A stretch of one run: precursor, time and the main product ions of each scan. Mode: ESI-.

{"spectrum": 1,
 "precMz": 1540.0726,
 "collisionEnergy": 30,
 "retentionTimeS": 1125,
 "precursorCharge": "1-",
 "ms2": [[329.248,1.000],[91.810,0.994],[283.264,0.832],[748.522,0.365],[790.532,0.357],[327.232,0.289],[766.664,0.272],[1147.164,0.247],[78.959,0.240],[165.401,0.225]]}

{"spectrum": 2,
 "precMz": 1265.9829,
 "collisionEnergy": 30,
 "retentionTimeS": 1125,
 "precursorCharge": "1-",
 "ms2": [[878.549,1.000],[376.902,0.932],[1247.187,0.877],[602.893,0.862],[738.388,0.852],[519.028,0.803],[429.010,0.766],[246.745,0.733],[586.388,0.729],[135.047,0.662]]}

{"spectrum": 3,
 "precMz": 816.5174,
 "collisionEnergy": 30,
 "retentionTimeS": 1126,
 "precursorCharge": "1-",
 "ms2": [[329.248,1.000],[309.279,0.608],[748.530,0.542],[327.233,0.336],[436.281,0.298],[285.259,0.273],[283.266,0.155],[78.959,0.143],[284.267,0.133],[722.475,0.114]]}

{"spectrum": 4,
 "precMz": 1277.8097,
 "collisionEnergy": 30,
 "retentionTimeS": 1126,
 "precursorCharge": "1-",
 "ms2": [[430.368,1.000],[608.245,0.935],[523.047,0.916],[299.767,0.820],[158.046,0.783],[87.009,0.739],[52.974,0.626]]}

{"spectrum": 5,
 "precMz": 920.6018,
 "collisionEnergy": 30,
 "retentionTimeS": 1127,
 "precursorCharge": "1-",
 "ms2": [[283.264,1.000],[152.995,0.311],[274.052,0.093],[908.991,0.083],[154.993,0.073],[504.449,0.073],[865.931,0.071],[78.959,0.064]]}

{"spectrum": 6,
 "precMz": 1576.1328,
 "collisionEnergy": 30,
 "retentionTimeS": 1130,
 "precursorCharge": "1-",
 "ms2": [[283.266,1.000],[303.234,0.496],[327.233,0.333],[91.808,0.304],[284.268,0.140],[140.012,0.134],[790.541,0.115],[767.535,0.103],[328.238,0.071],[196.037,0.070]]}

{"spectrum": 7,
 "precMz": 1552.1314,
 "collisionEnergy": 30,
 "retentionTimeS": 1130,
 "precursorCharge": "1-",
 "ms2": [[303.233,1.000],[283.264,0.782],[766.541,0.338],[140.012,0.092],[91.809,0.075],[480.308,0.072],[196.038,0.048],[259.243,0.044]]}

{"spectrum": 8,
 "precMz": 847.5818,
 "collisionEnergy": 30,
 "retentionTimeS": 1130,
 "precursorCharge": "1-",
 "ms2": [[61.988,1.000],[78.959,0.128],[431.291,0.071],[432.297,0.056],[210.759,0.039],[295.299,0.039],[748.955,0.037],[369.886,0.035],[745.347,0.034],[550.453,0.034]]}

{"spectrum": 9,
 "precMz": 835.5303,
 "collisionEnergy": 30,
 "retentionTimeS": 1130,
 "ms2": [[303.233,1.000],[283.265,0.875],[304.237,0.668],[284.268,0.531],[767.543,0.492],[140.012,0.153],[78.959,0.057],[59.013,0.055],[481.314,0.054],[766.535,0.048]]}

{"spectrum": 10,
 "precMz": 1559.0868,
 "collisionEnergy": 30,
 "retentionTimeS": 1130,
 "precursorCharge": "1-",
 "ms2": [[283.266,1.000],[303.233,0.795],[327.232,0.371],[284.268,0.316],[790.533,0.245],[304.237,0.243],[766.535,0.212],[196.038,0.207],[480.311,0.118],[791.534,0.109]]}

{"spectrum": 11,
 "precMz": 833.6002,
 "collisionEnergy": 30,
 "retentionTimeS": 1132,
 "ms2": [[283.264,1.000],[280.236,0.999],[279.233,0.883],[303.233,0.858],[281.239,0.506],[284.269,0.472],[773.582,0.406],[766.538,0.250],[285.272,0.160],[140.012,0.085]]}

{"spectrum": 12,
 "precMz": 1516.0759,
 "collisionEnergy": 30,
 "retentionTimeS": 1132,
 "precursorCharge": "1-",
 "ms2": [[303.234,1.000],[329.249,0.832],[283.265,0.694],[91.809,0.540],[766.536,0.189],[748.524,0.168],[285.257,0.142],[91.803,0.138],[1330.267,0.119],[700.280,0.109]]}

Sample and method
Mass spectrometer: Thermo Q Exactive Orbitrap
Run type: pooled QC
Method: negative mode
This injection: chromatography: Reversed phase; Imtakt Cadenza CD-C18 (150 x 2.1mm, 3um); treatment: High Fat Diet; genotype: WT; sample source: Heart
Project: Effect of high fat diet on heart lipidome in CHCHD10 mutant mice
